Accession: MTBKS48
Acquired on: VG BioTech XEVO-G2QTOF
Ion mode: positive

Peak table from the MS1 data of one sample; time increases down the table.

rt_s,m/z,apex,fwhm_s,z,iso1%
127,182.985,5.8e2,5,-,-
127,186.957,8.5e2,8,-,-
127,154.990,3.5e2,3,-,-
127,175.086,5.4e2,3,-,-
127,286.090,5.3e2,3,-,-
127,166.086,4.4e2,3,-,-
128,203.084,5.9e2,3,-,-
128,113.964,3.3e2,2,-,-
128,120.081,3.9e2,2,-,-
128,221.091,4.1e2,3,-,-
128,180.088,3.8e2,0,-,-
128,169.979,4.5e2,2,-,-
128,233.985,4.0e2,1,-,-
129,319.047,4.9e2,1,-,-
129,127.039,4.4e2,3,-,-
129,203.137,3.9e2,2,-,-
129,318.042,3.7e2,2,-,-
129,233.980,5.4e2,1,-,-
129,128.951,5.1e2,2,-,-
130,145.054,5.2e2,1,-,-
130,196.049,5.4e2,2,-,-
130,286.088,6.7e2,0,-,-
130,308.103,9.0e2,1,-,-
130,169.977,4.6e2,2,-,-
130,145.047,5.0e2,1,-,-
130,286.146,5.0e2,1,-,-
131,286.093,7.9e2,1,-,-
131,307.095,7.4e2,1,-,-
131,233.980,4.3e2,1,-,-
131,154.990,3.4e2,1,-,-
131,271.078,4.6e2,1,-,-
132,130.966,6.1e2,3,-,-
132,271.075,6.8e2,2,-,-
132,182.988,3.3e2,0,-,-
133,169.979,4.5e2,1,-,-
133,182.983,4.1e2,1,-,-
133,217.157,3.4e2,1,-,-
133,128.950,4.9e2,3,-,-
133,141.959,4.7e2,1,-,-
133,154.992,3.4e2,1,-,-
133,227.077,7.3e2,1,-,-
134,191.036,5.0e2,1,-,-
134,163.040,3.7e2,1,-,-
134,217.153,7.8e2,2,-,-
134,169.977,5.3e2,1,-,-
134,182.987,4.3e2,1,-,-
134,148.057,4.4e2,1,-,-
134,271.079,3.6e2,1,-,-
134,181.065,4.9e2,3,1,15
134,191.034,4.9e2,1,-,-
134,130.966,3.4e2,2,-,-
134,208.060,4.2e2,3,-,-
135,217.156,8.2e2,2,-,-
135,215.138,3.9e2,1,-,-
135,290.985,5.4e2,1,-,-
135,166.086,4.9e2,2,-,-
135,130.046,4.6e2,1,-,-
135,192.065,6.8e2,2,1,20
135,148.047,3.4e2,1,-,-
135,210.047,5.5e2,1,-,-
136,174.024,6.1e2,0,-,-
136,371.127,5.9e2,2,-,-
136,364.035,5.7e2,1,-,-
136,263.085,3.3e2,1,-,-
136,141.526,3.2e2,1,-,-
136,87.027,7.3e2,2,-,-
136,181.064,3.4e2,1,-,-
136,250.095,9.3e2,3,1,18
136,361.026,7.0e2,3,-,-
136,141.519,4.2e2,1,-,-
136,81.033,3.2e2,2,-,-
136,362.027,3.3e2,1,-,-
136,421.094,3.6e2,1,-,-
136,191.035,3.5e2,1,-,-
136,279.090,3.4e2,2,-,-
136,305.123,3.9e2,1,-,-
136,121.010,3.6e2,4,-,-
136,336.054,3.2e2,1,-,-
137,321.094,6.3e2,2,-,-
137,186.954,3.7e2,1,-,-
137,119.052,8.3e2,2,-,-
137,98.060,8.3e2,4,-,-
137,184.020,6.3e2,3,-,-
137,148.050,4.3e2,1,-,-
137,175.024,3.4e2,1,-,-
137,245.989,6.8e2,4,1,21
137,141.522,5.9e2,4,-,-
137,290.990,9.3e2,1,-,-
137,149.044,3.5e2,1,-,-
137,192.063,3.4e2,1,-,-
137,364.030,6.1e2,2,-,-
137,81.035,3.9e2,1,-,-
137,364.036,5.0e2,1,-,-
137,184.017,4.4e2,1,-,-
137,250.090,4.4e2,0,-,-
137,217.994,3.9e2,1,-,-
138,182.984,3.2e2,1,-,-
138,361.031,5.8e2,1,-,-
138,210.074,4.3e2,1,-,-
138,302.120,3.7e2,1,-,-
138,321.093,4.6e2,1,-,-
139,204.080,4.3e2,1,-,-
139,407.158,3.6e2,2,-,-
139,275.106,3.3e2,2,-,-
140,138.055,9.0e2,1,-,-
140,169.976,3.8e2,2,-,-
140,258.017,3.6e2,1,-,-
140,130.050,3.4e2,2,-,-
140,186.955,7.0e2,2,-,-
140,306.041,5.3e2,2,-,-
140,226.070,4.4e2,1,-,-
140,394.197,3.8e2,1,-,-
140,182.985,5.2e2,2,-,-
141,190.127,7.5e2,2,-,-
141,154.991,3.7e2,1,-,-
141,141.959,4.1e2,3,-,-
141,236.129,8.1e2,1,-,-
142,130.966,4.7e2,1,-,-
142,132.054,3.9e2,1,-,-
142,199.988,3.3e2,1,-,-
142,219.135,3.2e2,2,-,-
142,454.171,6.6e2,1,1,15
142,454.164,4.0e2,1,-,-
142,178.049,5.8e2,1,-,-
143,485.200,3.5e2,1,-,-
143,320.136,5.4e2,1,-,-
143,485.215,6.4e2,3,-,-
143,107.050,4.2e2,1,-,-
143,190.087,6.3e2,2,-,-
143,302.123,5.7e2,2,-,-
143,127.038,3.8e2,1,-,-
144,320.131,3.7e2,1,-,-
144,178.048,3.5e2,1,-,-
144,169.980,3.7e2,1,-,-
144,130.967,5.3e2,5,-,-
144,171.993,3.3e2,1,-,-
145,182.985,6.5e2,3,-,-
145,221.090,4.3e2,1,-,-
145,223.055,3.7e2,1,-,-
145,320.137,5.0e2,1,-,-
146,196.061,5.8e2,3,-,-
146,373.047,3.2e2,3,-,-
146,112.076,5.7e2,3,-,-
146,141.959,3.7e2,4,-,-
146,159.085,4.6e2,3,-,-
146,140.070,4.0e2,1,-,-
147,169.978,6.4e2,2,-,-
147,358.092,4.7e2,4,-,-
147,356.079,3.4e2,1,-,-
147,223.057,5.8e2,2,-,-
147,169.049,7.1e2,3,-,-
147,161.063,6.7e2,2,-,-
147,195.121,5.1e2,1,-,-
147,233.151,3.5e2,1,-,-
148,279.136,5.3e2,1,-,-
148,217.105,3.4e2,2,-,-
148,178.090,6.0e2,1,-,-
148,231.048,5.8e2,1,-,-
148,162.055,5.0e2,2,-,-
148,241.049,4.6e2,1,-,-
148,195.125,6.4e2,2,-,-
148,127.039,9.3e2,3,-,-
148,223.051,5.1e2,1,-,-
148,173.131,4.7e2,2,-,-
148,120.081,4.2e2,3,-,-
148,132.105,3.4e2,2,-,-
148,225.076,5.4e2,1,-,-
148,221.092,3.4e2,2,-,-
148,333.062,3.4e2,1,-,-
148,145.051,3.3e2,1,-,-
148,195.122,5.8e2,1,-,-
149,392.099,3.5e2,1,-,-
149,217.101,3.3e2,1,-,-
149,146.063,4.0e2,0,-,-
149,471.106,4.2e2,1,-,-
149,132.101,3.8e2,3,-,-
149,231.050,6.3e2,3,-,-
149,225.073,5.1e2,1,-,-
150,154.988,4.2e2,2,-,-
150,146.082,4.0e2,2,-,-
150,112.074,3.5e2,0,-,-
150,246.143,3.8e2,1,-,-
150,169.979,5.4e2,1,-,-
150,471.101,6.4e2,2,-,-
150,184.097,5.4e2,1,-,-
150,113.963,3.3e2,1,-,-
150,221.118,5.7e2,1,-,-
150,206.138,3.5e2,2,-,-
150,243.133,7.5e2,1,-,-
150,182.984,5.8e2,6,-,-
151,242.152,5.2e2,1,-,-
151,260.163,3.5e2,1,-,-
151,240.051,4.9e2,1,-,-
151,219.130,5.0e2,1,-,-
151,260.158,4.0e2,1,-,-
151,242.148,6.7e2,2,-,-
152,141.959,3.5e2,1,-,-
152,169.977,6.4e2,1,-,-
152,147.046,4.2e2,1,-,-
152,194.139,3.9e2,1,-,-
